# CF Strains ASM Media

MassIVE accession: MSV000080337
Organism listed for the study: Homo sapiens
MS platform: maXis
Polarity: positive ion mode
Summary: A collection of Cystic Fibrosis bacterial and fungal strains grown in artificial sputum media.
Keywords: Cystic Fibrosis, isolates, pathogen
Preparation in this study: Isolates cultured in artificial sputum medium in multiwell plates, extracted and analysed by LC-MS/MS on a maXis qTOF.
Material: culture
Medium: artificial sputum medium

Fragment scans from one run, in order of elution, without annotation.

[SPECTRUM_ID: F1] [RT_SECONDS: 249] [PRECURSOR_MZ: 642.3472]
m/z (Th),Rel. Int.
199.1815,24
203.1014,24
226.1266,5
300.1546,100
301.1579,12
302.1568,7
367.2092,5
401.1672,8
436.2218,5
510.2899,10

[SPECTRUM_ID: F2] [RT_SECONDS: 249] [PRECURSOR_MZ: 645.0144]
m/z (Th),Rel. Int.
183.1470,10
199.1810,18
203.1019,31
204.1022,18
227.1729,9
300.1555,100
301.1573,16
446.1758,8
548.2266,13
645.0147,12

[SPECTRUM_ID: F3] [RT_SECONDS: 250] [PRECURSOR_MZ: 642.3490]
m/z (Th),Rel. Int.
199.1828,8
203.1029,36
204.1041,9
300.1562,100
301.1568,18
470.3040,10
487.2570,7
502.2332,7
510.2849,8
548.2451,7

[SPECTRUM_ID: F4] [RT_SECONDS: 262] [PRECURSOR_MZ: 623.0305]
m/z (Th),Rel. Int.
308.0336,14
326.0442,15
353.9592,24
455.9903,16
475.9911,23
477.9908,35
540.0035,70
541.0055,19
558.0200,30
623.0334,100

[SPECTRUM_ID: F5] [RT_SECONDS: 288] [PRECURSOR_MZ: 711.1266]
m/z (Th),Rel. Int.
207.0523,36
225.0659,100
237.0320,23
255.0486,21
273.0537,39
277.9789,23
281.0214,23
299.0331,26
317.0387,27
384.0483,27

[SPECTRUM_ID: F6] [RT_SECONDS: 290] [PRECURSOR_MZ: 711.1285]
m/z (Th),Rel. Int.
207.0525,44
208.0560,22
219.0252,21
225.0669,100
226.0665,17
255.0463,21
281.0212,18
299.0318,34
317.0489,25
418.0963,22

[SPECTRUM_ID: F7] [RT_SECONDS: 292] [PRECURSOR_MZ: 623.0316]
m/z (Th),Rel. Int.
351.9616,13
395.9632,16
415.9729,18
455.9754,14
475.9918,17
477.9916,29
540.0058,74
541.0092,16
558.0147,54
623.0314,100

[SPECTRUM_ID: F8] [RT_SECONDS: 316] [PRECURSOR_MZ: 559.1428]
m/z (Th),Rel. Int.
117.0979,22
119.0597,19
162.0560,17
175.1333,19
211.0856,81
212.0891,33
281.0981,37
349.0624,52
398.0962,100
399.0995,18

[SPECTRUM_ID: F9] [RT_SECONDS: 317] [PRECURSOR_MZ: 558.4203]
m/z (Th),Rel. Int.
175.1318,18
211.0880,100
212.0919,22
310.1807,14
311.1512,17
349.0638,17
351.0650,20
398.0952,54
399.0949,30
541.1349,20

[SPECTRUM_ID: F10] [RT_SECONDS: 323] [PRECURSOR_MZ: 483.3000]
m/z (Th),Rel. Int.
147.0886,2
159.0262,2
180.8841,2
184.0752,4
242.1539,100
243.1568,16
243.3000,2
244.1696,95
245.1734,6
424.9939,2

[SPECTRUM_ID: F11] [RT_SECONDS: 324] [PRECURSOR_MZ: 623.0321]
m/z (Th),Rel. Int.
266.1468,21
269.9394,13
292.9231,14
393.9761,16
455.9898,17
477.9879,29
540.0056,100
541.0107,25
558.0194,26
623.0334,99

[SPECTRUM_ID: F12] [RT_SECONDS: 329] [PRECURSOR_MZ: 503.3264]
m/z (Th),Rel. Int.
159.0697,4
172.0774,2
242.1534,6
244.1698,100
245.1726,23
246.1753,2
260.1636,86
260.2069,7
261.1674,18
262.1677,4

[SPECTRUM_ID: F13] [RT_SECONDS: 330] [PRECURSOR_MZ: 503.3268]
m/z (Th),Rel. Int.
159.0658,3
163.0648,1
242.1519,2
244.1696,100
245.1723,15
246.1728,1
260.0969,2
260.1645,67
261.1672,15
262.1719,2

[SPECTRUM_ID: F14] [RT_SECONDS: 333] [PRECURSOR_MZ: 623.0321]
m/z (Th),Rel. Int.
353.9525,17
393.9681,27
415.9649,20
475.9935,40
477.9903,25
540.0062,100
541.0145,23
558.0125,33
621.4173,46
623.0327,89

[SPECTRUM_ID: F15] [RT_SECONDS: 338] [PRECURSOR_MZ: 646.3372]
m/z (Th),Rel. Int.
226.8716,8
260.1629,100
260.8932,9
261.1019,9
261.1659,11
269.9576,8
316.0658,9
409.1606,50
410.1678,9
533.0399,9

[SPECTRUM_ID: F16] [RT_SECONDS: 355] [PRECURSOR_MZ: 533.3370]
m/z (Th),Rel. Int.
149.9982,10
160.0714,10
162.9835,10
175.0604,14
259.1927,10
260.1652,100
261.1655,19
274.1815,86
275.1830,14
276.1578,75

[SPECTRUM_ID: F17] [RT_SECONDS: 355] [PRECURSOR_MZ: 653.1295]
m/z (Th),Rel. Int.
117.0963,18
260.1643,33
310.9409,21
337.1962,19
337.2312,100
338.2371,29
340.1495,26
353.1651,20
552.0833,32
553.0793,24

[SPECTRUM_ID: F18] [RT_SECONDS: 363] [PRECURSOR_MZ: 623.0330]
m/z (Th),Rel. Int.
331.9633,19
393.9683,23
413.9789,31
455.9896,27
476.9987,15
477.9860,46
540.0073,100
541.0060,28
558.0108,42
623.0338,92

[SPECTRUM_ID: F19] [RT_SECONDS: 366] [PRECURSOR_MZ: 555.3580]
m/z (Th),Rel. Int.
159.9525,3
198.0882,3
268.1698,5
270.1852,57
271.1888,12
282.2790,4
286.1804,100
287.1842,21
437.1949,4
437.2646,3

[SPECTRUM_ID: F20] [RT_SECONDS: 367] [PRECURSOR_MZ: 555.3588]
m/z (Th),Rel. Int.
120.0423,9
140.0721,12
257.1693,8
270.1848,91
271.1850,14
282.2810,9
286.1801,100
287.1847,24
437.1932,26
438.2031,10

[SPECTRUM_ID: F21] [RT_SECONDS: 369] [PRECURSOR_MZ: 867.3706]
m/z (Th),Rel. Int.
306.8609,10
307.1256,11
315.1656,11
453.1674,100
454.1712,60
454.2087,13
456.1790,13
457.2283,11
477.6849,11
660.1932,11

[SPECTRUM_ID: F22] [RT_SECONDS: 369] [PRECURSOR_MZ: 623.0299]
m/z (Th),Rel. Int.
288.9963,12
289.9467,13
393.9725,14
415.9686,17
455.9830,11
475.9960,13
477.9859,28
540.0049,100
558.0189,29
623.0316,77

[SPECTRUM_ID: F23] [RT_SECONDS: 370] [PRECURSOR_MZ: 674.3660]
m/z (Th),Rel. Int.
91.9288,10
189.1029,9
204.0131,9
225.1649,9
226.1473,10
258.1514,23
260.1637,100
261.1640,15
437.1935,13
438.1957,13

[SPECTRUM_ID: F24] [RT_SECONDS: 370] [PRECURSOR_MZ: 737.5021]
m/z (Th),Rel. Int.
94.0662,7
117.0877,9
184.0742,11
306.2772,26
323.3035,55
324.3074,25
437.1913,100
438.1954,20
644.0106,12
737.5013,67

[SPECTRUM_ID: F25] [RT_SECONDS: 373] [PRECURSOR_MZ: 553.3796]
m/z (Th),Rel. Int.
254.1698,1
264.2786,2
270.1854,45
271.1866,11
272.2002,24
273.2014,2
284.2011,100
285.2039,22
286.1793,12
287.1851,2

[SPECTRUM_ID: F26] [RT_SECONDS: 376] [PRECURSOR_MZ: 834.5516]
m/z (Th),Rel. Int.
271.1875,12
272.2001,77
273.2034,36
288.1932,42
289.1973,26
292.1659,30
293.1723,11
294.1832,100
295.1873,15
563.3607,8

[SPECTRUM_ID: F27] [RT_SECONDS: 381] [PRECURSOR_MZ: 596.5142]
m/z (Th),Rel. Int.
270.1833,60
272.2004,100
273.2069,25
274.2249,13
288.1951,15
308.2957,38
309.2964,28
312.1976,19
325.3192,63
477.2846,11

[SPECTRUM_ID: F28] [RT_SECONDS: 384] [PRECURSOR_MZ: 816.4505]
m/z (Th),Rel. Int.
104.1092,15
184.0734,100
194.0582,13
310.9935,15
325.3367,17
464.6705,15
633.5944,14
633.6494,14
667.3513,13
667.7728,14

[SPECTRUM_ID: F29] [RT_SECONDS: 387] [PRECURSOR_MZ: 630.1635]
m/z (Th),Rel. Int.
152.1460,13
169.0124,13
198.9095,15
260.1617,13
302.1259,13
372.0174,16
381.2783,12
415.9412,12
445.1899,13
630.1655,100

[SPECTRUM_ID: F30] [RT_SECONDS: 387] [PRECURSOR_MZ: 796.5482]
m/z (Th),Rel. Int.
101.0590,20
116.0769,24
159.1165,18
167.0386,25
185.1333,22
263.0490,18
459.1513,21
719.0048,19
742.0588,26
796.5453,100

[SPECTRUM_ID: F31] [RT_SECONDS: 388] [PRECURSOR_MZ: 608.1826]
m/z (Th),Rel. Int.
349.0271,98
350.0262,44
367.0340,87
421.1693,35
491.1562,24
503.1811,29
504.1842,34
507.1340,33
562.1799,32
608.1800,100

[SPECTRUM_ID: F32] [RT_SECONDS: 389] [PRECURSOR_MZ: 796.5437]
m/z (Th),Rel. Int.
169.1104,36
202.1040,30
203.1057,30
276.2053,37
280.1041,31
323.3626,36
370.3609,31
528.1174,36
630.2017,34
796.5479,100

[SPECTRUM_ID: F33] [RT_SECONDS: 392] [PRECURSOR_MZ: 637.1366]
m/z (Th),Rel. Int.
260.1632,100
294.9427,33
298.2168,17
333.9827,21
459.1020,16
536.0879,95
537.0975,27
538.0833,26
539.0858,17
637.1378,15

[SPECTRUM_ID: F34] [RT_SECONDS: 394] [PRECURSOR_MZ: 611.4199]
m/z (Th),Rel. Int.
132.0411,3
263.0425,3
282.2760,8
296.1994,16
298.2165,100
298.2567,3
299.2196,21
314.2118,71
315.2125,17
315.2854,3

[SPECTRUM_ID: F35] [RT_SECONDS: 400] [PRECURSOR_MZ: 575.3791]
m/z (Th),Rel. Int.
120.0924,6
143.1068,6
245.0365,8
286.1808,9
286.2158,20
287.1802,6
287.9096,6
288.1963,100
289.1999,26
314.2088,18

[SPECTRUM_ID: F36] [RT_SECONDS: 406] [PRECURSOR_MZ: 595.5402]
m/z (Th),Rel. Int.
110.0658,3
153.1247,5
227.1648,21
228.1700,4
264.2721,4
310.3108,38
311.3137,11
325.3192,4
327.3374,100
328.3392,31

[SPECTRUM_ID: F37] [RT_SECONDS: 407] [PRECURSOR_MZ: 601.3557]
m/z (Th),Rel. Int.
172.0988,7
211.1301,19
268.1543,11
314.2105,9
327.3317,9
328.3368,14
329.3473,9
357.1919,14
455.2941,9
601.3540,100

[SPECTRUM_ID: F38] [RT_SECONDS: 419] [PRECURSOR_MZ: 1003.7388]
m/z (Th),Rel. Int.
171.1372,7
189.1462,13
351.3353,8
352.3399,5
353.3523,100
354.3564,31
359.2785,7
689.3358,6
703.1492,7
705.3302,9

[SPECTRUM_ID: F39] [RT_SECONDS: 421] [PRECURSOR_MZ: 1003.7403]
m/z (Th),Rel. Int.
171.1383,10
216.8910,7
333.2464,6
353.3519,100
354.3579,32
355.3599,8
355.3875,6
673.3740,7
695.3611,9
703.1493,7

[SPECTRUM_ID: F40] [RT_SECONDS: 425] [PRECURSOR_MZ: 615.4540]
m/z (Th),Rel. Int.
298.2161,57
300.2309,100
301.2347,57
316.2264,60
317.2295,24
318.2139,18
319.2247,66
320.1977,20
321.2352,33
383.3067,14

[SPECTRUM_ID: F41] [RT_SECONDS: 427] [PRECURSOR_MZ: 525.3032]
m/z (Th),Rel. Int.
162.0080,16
169.0484,21
183.0960,98
184.1019,21
272.0617,16
329.1559,69
330.1588,17
379.2455,49
380.2470,27
525.3009,100

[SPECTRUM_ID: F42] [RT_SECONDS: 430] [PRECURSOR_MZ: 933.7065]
m/z (Th),Rel. Int.
317.2122,13
337.2047,62
339.1914,39
340.1918,20
343.2245,14
355.2159,50
601.4410,13
617.4442,20
635.4581,100
636.4657,28

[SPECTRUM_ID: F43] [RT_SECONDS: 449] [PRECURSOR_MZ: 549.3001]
m/z (Th),Rel. Int.
138.0444,16
184.0798,14
233.1145,16
239.0830,15
288.1929,18
319.2209,18
379.1722,100
380.1741,31
380.2045,17
381.1754,16

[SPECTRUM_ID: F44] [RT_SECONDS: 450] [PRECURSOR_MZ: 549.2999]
m/z (Th),Rel. Int.
103.0672,12
104.1092,11
104.9913,21
184.0691,20
215.1005,17
233.1130,22
288.1953,11
379.1703,100
380.1685,43
549.2969,20

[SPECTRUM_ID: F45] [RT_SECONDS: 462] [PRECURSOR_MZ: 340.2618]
m/z (Th),Rel. Int.
159.0701,40
172.0764,66
173.0818,29
175.0614,21
184.0746,26
186.0553,22
186.0906,32
188.0739,23
198.0897,34
340.2634,100

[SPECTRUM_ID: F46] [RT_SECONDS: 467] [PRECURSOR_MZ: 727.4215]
m/z (Th),Rel. Int.
184.1707,12
315.1015,29
316.1151,11
431.3364,11
435.3036,57
436.3115,13
581.3724,16
582.3646,21
583.3840,12
727.4225,100

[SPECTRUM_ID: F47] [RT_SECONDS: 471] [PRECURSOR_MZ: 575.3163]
m/z (Th),Rel. Int.
135.0039,7
177.1317,7
232.0809,7
233.1082,8
241.1128,9
296.1230,8
379.1704,100
380.1743,20
381.1854,9
405.1821,12

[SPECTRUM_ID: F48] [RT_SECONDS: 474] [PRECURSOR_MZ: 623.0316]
m/z (Th),Rel. Int.
246.9223,18
289.9348,18
351.9656,18
413.9744,19
457.9681,21
475.9922,30
477.9861,31
540.0065,71
558.0168,43
623.0343,100

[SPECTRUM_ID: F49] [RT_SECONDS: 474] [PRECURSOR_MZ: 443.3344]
m/z (Th),Rel. Int.
146.0608,11
185.0835,11
202.1547,14
233.1024,21
253.1818,13
277.1441,12
282.1837,11
283.2668,13
397.2866,12
443.3323,100

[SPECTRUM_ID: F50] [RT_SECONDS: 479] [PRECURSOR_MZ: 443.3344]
m/z (Th),Rel. Int.
106.0756,6
118.0275,6
157.1019,7
190.1214,7
252.1225,6
259.0663,6
337.3335,6
339.2054,6
340.3193,10
443.3330,100

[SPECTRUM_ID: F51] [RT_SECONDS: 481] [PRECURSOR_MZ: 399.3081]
m/z (Th),Rel. Int.
143.0877,11
159.1064,14
163.1458,13
177.0788,14
184.0447,17
184.0879,15
187.0530,11
328.3000,11
378.1327,11
399.3053,100

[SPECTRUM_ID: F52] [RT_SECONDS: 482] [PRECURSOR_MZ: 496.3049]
m/z (Th),Rel. Int.
107.0914,9
133.0800,8
159.0637,8
251.1165,8
260.1649,100
261.1685,14
311.0918,8
377.2660,13
430.2224,8
456.3100,10

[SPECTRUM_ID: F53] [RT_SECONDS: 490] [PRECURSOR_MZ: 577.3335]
m/z (Th),Rel. Int.
106.0103,12
215.1074,14
233.1131,23
288.2000,13
379.1693,100
380.1759,15
407.2068,63
408.2011,20
575.4021,16
577.3260,15

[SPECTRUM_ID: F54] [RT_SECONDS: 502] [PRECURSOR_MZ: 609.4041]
m/z (Th),Rel. Int.
80.0502,12
117.0942,11
192.1330,11
211.0865,12
277.2094,15
279.2398,11
282.1465,18
310.2965,11
353.2635,31
609.4034,100

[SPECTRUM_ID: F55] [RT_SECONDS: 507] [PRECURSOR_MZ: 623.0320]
m/z (Th),Rel. Int.
115.0844,22
184.0761,53
264.2683,27
369.3125,29
413.9744,25
477.9829,39
478.9840,21
540.0050,87
558.0137,30
623.0298,100

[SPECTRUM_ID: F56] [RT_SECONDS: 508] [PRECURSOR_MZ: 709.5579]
m/z (Th),Rel. Int.
184.0746,20
184.0971,6
273.0757,7
277.3032,5
353.2656,96
354.2683,34
379.2821,100
380.2836,31
381.2917,10
400.1010,7

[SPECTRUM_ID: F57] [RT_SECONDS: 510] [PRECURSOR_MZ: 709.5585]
m/z (Th),Rel. Int.
184.0724,26
351.2454,13
353.2678,100
354.0900,9
354.2684,13
379.2788,32
380.2909,12
436.7990,9
537.4731,9
669.4333,9

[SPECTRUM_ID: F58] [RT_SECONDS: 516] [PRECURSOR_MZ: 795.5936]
m/z (Th),Rel. Int.
184.0735,13
325.2074,6
342.2995,5
379.2820,9
409.2904,100
410.2975,30
411.2938,6
428.2825,5
438.2458,5
473.9463,6

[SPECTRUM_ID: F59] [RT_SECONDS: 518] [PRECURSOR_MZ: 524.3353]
m/z (Th),Rel. Int.
104.1112,9
151.0153,9
181.0849,8
184.0744,11
200.0970,9
288.1962,100
288.2392,10
289.1998,37
505.3313,9
522.4202,8

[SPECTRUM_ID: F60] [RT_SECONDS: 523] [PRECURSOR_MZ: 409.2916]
m/z (Th),Rel. Int.
86.0952,14
91.0562,14
104.1092,16
183.0982,14
184.0734,32
185.0839,27
195.0942,14
264.2657,33
265.1843,15
407.3410,100

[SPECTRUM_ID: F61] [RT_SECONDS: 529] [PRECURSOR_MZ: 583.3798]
m/z (Th),Rel. Int.
155.0124,27
169.0488,22
239.1591,43
283.2605,62
385.2177,61
386.2168,26
397.3656,37
398.3734,21
437.3206,48
583.3825,100

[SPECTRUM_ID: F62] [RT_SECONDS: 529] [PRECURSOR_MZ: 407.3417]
m/z (Th),Rel. Int.
120.0824,7
121.0876,9
184.0723,12
185.0734,6
195.0898,7
196.0959,6
264.2688,7
275.2345,6
324.3209,7
407.3416,100

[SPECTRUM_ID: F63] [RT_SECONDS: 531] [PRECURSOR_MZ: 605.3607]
m/z (Th),Rel. Int.
103.0731,19
242.2823,15
247.2535,15
251.2391,17
267.2304,16
379.1673,18
407.2027,100
408.2031,30
436.3820,17
603.4058,21

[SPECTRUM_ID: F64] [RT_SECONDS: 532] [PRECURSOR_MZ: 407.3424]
m/z (Th),Rel. Int.
86.0970,5
184.0742,24
191.0049,5
200.1082,6
250.1760,5
257.1882,7
264.2668,27
266.1764,6
387.2320,5
407.3417,100

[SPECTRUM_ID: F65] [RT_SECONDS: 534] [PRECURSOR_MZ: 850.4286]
m/z (Th),Rel. Int.
155.0123,16
184.0710,48
205.0966,15
299.2574,67
365.1577,17
663.6205,17
753.0375,16
807.9927,17
848.4127,42
850.4231,100

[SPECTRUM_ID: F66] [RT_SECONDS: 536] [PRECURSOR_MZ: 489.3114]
m/z (Th),Rel. Int.
139.0201,8
224.1135,8
261.1373,8
271.9864,8
292.1174,8
367.7833,12
383.1475,12
429.2792,12
430.2873,13
489.3125,100

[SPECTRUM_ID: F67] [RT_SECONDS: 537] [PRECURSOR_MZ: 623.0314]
m/z (Th),Rel. Int.
115.0878,41
264.2692,42
351.9575,22
415.9723,21
455.9925,25
475.9923,17
477.9880,40
540.0068,80
558.0134,45
623.0304,100

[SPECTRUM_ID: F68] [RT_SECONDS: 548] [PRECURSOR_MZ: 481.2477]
m/z (Th),Rel. Int.
85.0306,16
149.0237,12
254.9268,12
275.0850,17
363.3063,11
425.1807,25
430.6764,13
439.3180,12
441.3008,23
481.2463,100

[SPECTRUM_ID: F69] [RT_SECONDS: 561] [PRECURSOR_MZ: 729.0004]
m/z (Th),Rel. Int.
117.0911,11
184.0733,100
185.0718,13
233.1695,18
286.1818,9
505.3315,8
573.4808,8
589.4721,12
590.5135,8
592.5464,12

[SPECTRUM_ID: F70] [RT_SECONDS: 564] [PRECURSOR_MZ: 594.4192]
m/z (Th),Rel. Int.
161.1365,11
184.0783,12
239.1816,12
282.2878,10
393.1853,14
397.3984,11
406.3124,13
579.3919,18
592.3950,15
594.4178,100

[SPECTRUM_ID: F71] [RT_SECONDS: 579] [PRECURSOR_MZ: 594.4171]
m/z (Th),Rel. Int.
175.1529,4
310.3131,6
327.3405,5
383.1548,4
538.3085,8
580.4084,7
591.3768,7
592.3948,7
592.4774,6
594.4164,100

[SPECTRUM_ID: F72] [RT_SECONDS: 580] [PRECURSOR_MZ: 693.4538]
m/z (Th),Rel. Int.
111.1152,13
260.1582,40
409.3023,14
505.3474,18
506.3472,17
536.2982,14
550.4774,20
691.4627,25
691.5107,35
693.4523,100

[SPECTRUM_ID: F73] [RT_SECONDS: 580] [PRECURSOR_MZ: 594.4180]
m/z (Th),Rel. Int.
210.0793,7
310.3126,9
537.3046,6
538.3148,5
579.3926,11
591.3937,8
591.4889,5
592.3924,5
592.4999,5
594.4177,100

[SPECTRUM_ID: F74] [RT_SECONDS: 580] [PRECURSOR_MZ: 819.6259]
m/z (Th),Rel. Int.
104.1111,6
125.0028,6
184.0721,79
355.1305,4
421.3076,100
422.3085,20
423.3180,6
439.3191,24
440.3212,8
586.2724,4

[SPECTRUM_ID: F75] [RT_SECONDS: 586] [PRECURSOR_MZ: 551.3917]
m/z (Th),Rel. Int.
205.1534,15
211.1286,20
264.2672,27
282.2820,20
353.2252,19
354.2321,21
363.2515,17
381.2609,65
382.2613,36
551.3932,100

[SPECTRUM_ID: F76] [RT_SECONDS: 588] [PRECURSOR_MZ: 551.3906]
m/z (Th),Rel. Int.
135.1132,26
197.0710,21
252.2648,23
264.2679,29
278.2484,21
363.2514,21
381.2622,57
409.2896,46
410.2936,21
551.3911,100

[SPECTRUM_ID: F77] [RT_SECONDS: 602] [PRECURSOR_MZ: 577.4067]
m/z (Th),Rel. Int.
120.0117,10
177.0654,11
335.2175,18
363.2571,13
364.2574,12
407.2741,38
435.3074,17
575.4009,19
575.4130,11
577.4052,100

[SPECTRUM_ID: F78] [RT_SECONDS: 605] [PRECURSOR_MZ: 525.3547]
m/z (Th),Rel. Int.
123.0820,13
187.0665,13
242.1533,49
268.1624,19
269.1643,14
270.1815,59
327.3353,14
522.5893,24
523.5900,19
525.3544,100

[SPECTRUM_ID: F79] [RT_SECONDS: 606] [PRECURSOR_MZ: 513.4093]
m/z (Th),Rel. Int.
133.1029,16
147.0958,15
238.0911,15
258.1466,14
286.8378,14
329.9119,17
417.3934,15
480.3728,15
489.8165,16
513.4156,100

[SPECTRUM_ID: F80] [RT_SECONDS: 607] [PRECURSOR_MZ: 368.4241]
m/z (Th),Rel. Int.
98.9854,12
120.0437,12
168.0496,11
184.0760,24
189.0724,11
239.0552,11
307.3237,11
309.2957,12
324.3300,13
368.4269,100

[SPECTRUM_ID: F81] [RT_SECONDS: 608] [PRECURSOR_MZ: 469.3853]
m/z (Th),Rel. Int.
95.0889,14
109.0982,13
145.0034,14
185.0952,13
270.2430,20
271.2413,18
311.2881,19
406.2997,12
425.3297,13
469.3846,100

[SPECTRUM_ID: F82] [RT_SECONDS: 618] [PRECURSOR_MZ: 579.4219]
m/z (Th),Rel. Int.
363.2459,19
364.2576,20
365.2600,16
381.2653,19
382.2678,16
391.2800,18
392.2955,17
409.2894,75
410.2958,18
579.4186,100

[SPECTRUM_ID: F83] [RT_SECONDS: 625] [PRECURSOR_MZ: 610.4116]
m/z (Th),Rel. Int.
211.0856,32
282.2788,25
299.3007,21
310.3176,16
326.1602,17
343.2515,16
564.4041,16
596.4172,26
608.4040,25
610.4128,100

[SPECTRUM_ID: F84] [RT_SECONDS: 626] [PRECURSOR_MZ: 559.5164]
m/z (Th),Rel. Int.
115.0404,8
177.1660,8
184.0743,8
310.9760,9
313.1989,10
354.3177,8
363.1795,10
500.3648,9
557.4837,8
559.5153,100

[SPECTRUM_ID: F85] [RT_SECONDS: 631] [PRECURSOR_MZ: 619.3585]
m/z (Th),Rel. Int.
208.0415,100
209.0452,34
264.2683,18
269.9345,17
477.9843,27
500.3133,22
540.0053,43
540.0602,16
558.0170,32
619.3625,75

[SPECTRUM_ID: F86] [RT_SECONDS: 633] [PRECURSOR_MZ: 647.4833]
m/z (Th),Rel. Int.
174.0499,9
264.2669,100
282.2791,26
335.2195,24
337.2204,9
369.3099,17
550.4961,12
603.6229,9
645.4855,10
647.4901,32

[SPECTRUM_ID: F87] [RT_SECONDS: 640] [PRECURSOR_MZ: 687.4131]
m/z (Th),Rel. Int.
87.0383,11
95.0811,10
99.1140,10
167.1463,11
272.0648,10
415.3286,11
550.4865,13
643.4236,10
685.4160,19
687.4144,100

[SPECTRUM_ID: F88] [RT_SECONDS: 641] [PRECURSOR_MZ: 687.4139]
m/z (Th),Rel. Int.
121.1030,16
137.0674,16
153.1248,19
200.1221,18
203.1214,17
215.1316,17
251.2360,14
539.3408,17
549.4857,27
687.4110,100

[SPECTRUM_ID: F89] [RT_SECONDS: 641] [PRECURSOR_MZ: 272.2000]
m/z (Th),Rel. Int.
146.0627,14
147.0674,17
159.0679,29
172.0756,19
175.0624,100
184.0732,31
186.0558,32
188.0682,37
189.0765,14
272.1985,42

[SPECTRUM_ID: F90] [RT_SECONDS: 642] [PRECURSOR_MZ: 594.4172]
m/z (Th),Rel. Int.
211.0879,76
212.0917,10
264.2693,6
265.2692,9
310.3110,7
327.3411,9
527.6104,5
579.3839,5
592.5566,10
594.4166,100

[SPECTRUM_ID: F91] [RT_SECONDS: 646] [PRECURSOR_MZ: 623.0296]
m/z (Th),Rel. Int.
117.0941,21
351.2979,22
369.3067,21
393.9649,25
477.9873,39
540.0070,65
540.9935,19
558.0154,43
620.3693,23
623.0343,100

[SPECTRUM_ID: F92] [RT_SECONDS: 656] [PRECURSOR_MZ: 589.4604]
m/z (Th),Rel. Int.
87.0459,11
176.1384,10
208.8888,12
310.3149,17
317.2199,11
429.2816,11
433.3496,12
520.3532,10
545.5361,15
587.5450,100

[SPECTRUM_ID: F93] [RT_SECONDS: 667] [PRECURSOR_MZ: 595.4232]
m/z (Th),Rel. Int.
96.0841,9
210.0788,16
211.0860,100
212.0897,21
264.2675,46
310.3162,10
312.3256,9
576.5834,11
593.5601,13
595.4206,61

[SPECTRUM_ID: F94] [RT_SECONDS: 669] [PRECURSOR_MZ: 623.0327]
m/z (Th),Rel. Int.
264.2693,56
392.0034,40
393.9793,52
413.9715,42
455.9881,57
475.9958,35
540.0057,100
619.3658,69
621.3685,37
623.0362,93

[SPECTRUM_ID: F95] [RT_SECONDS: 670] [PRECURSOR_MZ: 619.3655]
m/z (Th),Rel. Int.
95.0849,29
264.2711,29
292.9181,31
391.9674,44
477.9933,47
540.0067,67
540.9992,67
558.0138,29
573.3658,32
619.3727,100

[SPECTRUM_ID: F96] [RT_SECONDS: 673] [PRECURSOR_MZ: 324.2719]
m/z (Th),Rel. Int.
90.9766,10
99.0153,28
101.0072,9
101.9423,9
112.0207,19
142.0696,10
172.0731,8
183.1104,8
221.0827,9
324.2748,100

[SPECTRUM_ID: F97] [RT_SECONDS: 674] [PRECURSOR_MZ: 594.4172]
m/z (Th),Rel. Int.
210.0761,16
211.0870,91
212.0922,13
264.2721,18
310.3103,15
570.2852,13
571.2759,13
579.3943,11
592.5399,12
594.4173,100

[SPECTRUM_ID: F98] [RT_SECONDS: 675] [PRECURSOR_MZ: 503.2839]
m/z (Th),Rel. Int.
88.9647,16
136.0733,15
143.0829,16
184.8844,20
208.0908,16
399.2368,23
457.2724,22
458.2714,24
501.5090,15
503.2821,100

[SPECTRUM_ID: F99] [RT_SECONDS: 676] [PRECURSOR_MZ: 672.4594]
m/z (Th),Rel. Int.
116.0813,15
117.0901,14
257.1313,17
339.1618,18
385.1817,15
399.3223,21
446.2395,14
668.6067,14
669.4376,32
672.4589,100

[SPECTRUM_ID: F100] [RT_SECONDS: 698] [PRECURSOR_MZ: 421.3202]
m/z (Th),Rel. Int.
109.1007,12
195.0905,16
196.0996,14
218.1197,12
221.1009,15
233.1065,14
271.1290,15
403.3178,12
404.3204,15
421.3215,100

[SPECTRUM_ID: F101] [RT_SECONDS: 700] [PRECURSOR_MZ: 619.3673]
m/z (Th),Rel. Int.
186.9937,21
242.2784,20
303.1638,19
396.9829,19
455.9842,29
479.3247,19
540.0091,29
558.0273,19
617.3813,28
619.3669,100

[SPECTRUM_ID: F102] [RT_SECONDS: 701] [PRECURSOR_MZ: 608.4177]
m/z (Th),Rel. Int.
87.0457,24
212.0984,18
223.1115,19
269.3077,19
283.2667,25
287.3159,19
597.3997,17
606.4278,22
606.5549,16
608.4180,100

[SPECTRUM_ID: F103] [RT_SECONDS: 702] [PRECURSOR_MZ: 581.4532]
m/z (Th),Rel. Int.
109.1012,8
214.0250,12
294.2886,9
301.2131,100
302.2147,40
303.2327,10
369.1527,9
458.2820,9
579.5387,13
581.4567,18

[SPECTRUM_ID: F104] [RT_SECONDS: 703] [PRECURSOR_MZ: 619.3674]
m/z (Th),Rel. Int.
135.1148,41
250.2725,25
283.2599,29
382.3885,24
393.9653,33
477.9866,38
540.0083,42
560.5456,26
616.5544,27
619.3663,100

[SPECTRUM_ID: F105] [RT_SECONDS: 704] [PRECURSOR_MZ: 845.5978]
m/z (Th),Rel. Int.
203.1290,5
208.2573,5
255.2793,5
258.1475,14
260.1646,100
261.1685,18
262.1708,6
449.2088,5
536.2808,5
677.4868,5

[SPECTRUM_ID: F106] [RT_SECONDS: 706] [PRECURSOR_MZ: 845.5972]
m/z (Th),Rel. Int.
87.0483,8
172.9926,8
184.0805,7
218.9220,7
258.1510,10
260.1070,6
260.1658,100
261.1686,15
558.9257,6
704.3549,6

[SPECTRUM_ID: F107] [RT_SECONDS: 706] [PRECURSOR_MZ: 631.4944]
m/z (Th),Rel. Int.
251.2402,19
313.2724,19
319.2255,36
375.2449,21
474.3080,34
530.3721,31
576.4883,18
586.4382,34
629.5552,18
631.4927,100

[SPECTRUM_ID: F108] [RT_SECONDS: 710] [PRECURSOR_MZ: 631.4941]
m/z (Th),Rel. Int.
319.2227,50
320.2289,12
321.2429,21
474.3059,15
517.3251,14
530.3771,18
576.4942,16
586.4332,26
628.5478,13
631.4933,100

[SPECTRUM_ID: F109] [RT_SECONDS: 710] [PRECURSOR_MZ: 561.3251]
m/z (Th),Rel. Int.
190.1109,13
286.1960,14
310.2728,14
391.2058,16
472.4344,15
515.3255,19
559.2495,23
559.3873,84
559.5237,50
561.3230,100

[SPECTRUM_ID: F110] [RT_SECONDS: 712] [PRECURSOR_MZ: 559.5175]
m/z (Th),Rel. Int.
241.0976,9
243.2816,9
264.2595,13
359.2561,9
371.3567,8
379.1931,9
389.2535,8
456.2129,9
515.3251,9
559.5164,100

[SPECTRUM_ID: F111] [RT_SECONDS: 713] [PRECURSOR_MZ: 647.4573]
m/z (Th),Rel. Int.
264.2678,18
479.4416,19
535.3346,38
536.3546,15
576.4908,33
577.4965,16
591.3996,27
608.4145,100
609.4332,29
645.4590,16

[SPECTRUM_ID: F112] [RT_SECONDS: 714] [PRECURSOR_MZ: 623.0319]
m/z (Th),Rel. Int.
87.0439,43
200.1246,41
201.1245,35
203.1291,47
244.1687,36
560.5175,50
566.9457,38
619.3655,53
621.4441,56
623.0349,100

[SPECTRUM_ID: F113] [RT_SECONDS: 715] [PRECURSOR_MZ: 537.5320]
m/z (Th),Rel. Int.
181.1595,15
203.1989,13
254.1841,15
264.2702,15
274.2733,13
282.2773,100
299.3030,21
310.3093,15
327.3409,15
535.4190,12

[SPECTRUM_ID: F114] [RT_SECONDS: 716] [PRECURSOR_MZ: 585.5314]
m/z (Th),Rel. Int.
229.1316,10
261.1403,12
284.2646,12
422.9920,10
459.3211,11
460.3313,11
474.2968,10
474.3271,11
583.8586,14
585.5328,100

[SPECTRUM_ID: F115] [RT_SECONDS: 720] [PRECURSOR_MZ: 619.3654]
m/z (Th),Rel. Int.
240.1168,20
241.1005,19
244.9244,19
331.2023,19
345.2398,21
395.0990,20
477.9836,27
540.0026,31
565.8723,19
619.3661,100

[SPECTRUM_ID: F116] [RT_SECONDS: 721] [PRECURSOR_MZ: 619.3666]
m/z (Th),Rel. Int.
178.0961,19
212.9304,18
260.1617,19
393.9778,18
413.9724,20
415.9724,21
547.9857,19
558.0114,24
616.5685,19
619.3663,100

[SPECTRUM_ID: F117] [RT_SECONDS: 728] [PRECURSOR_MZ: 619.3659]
m/z (Th),Rel. Int.
262.1729,29
269.9611,29
287.9469,28
360.0064,28
476.0031,36
477.3243,39
477.9905,30
540.0040,41
541.0144,30
619.3636,100

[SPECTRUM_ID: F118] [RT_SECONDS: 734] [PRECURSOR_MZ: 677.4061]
m/z (Th),Rel. Int.
158.1500,12
212.8375,13
213.1421,12
227.2040,14
242.2810,14
252.2817,16
279.2531,12
384.0701,12
540.6069,13
677.4077,100
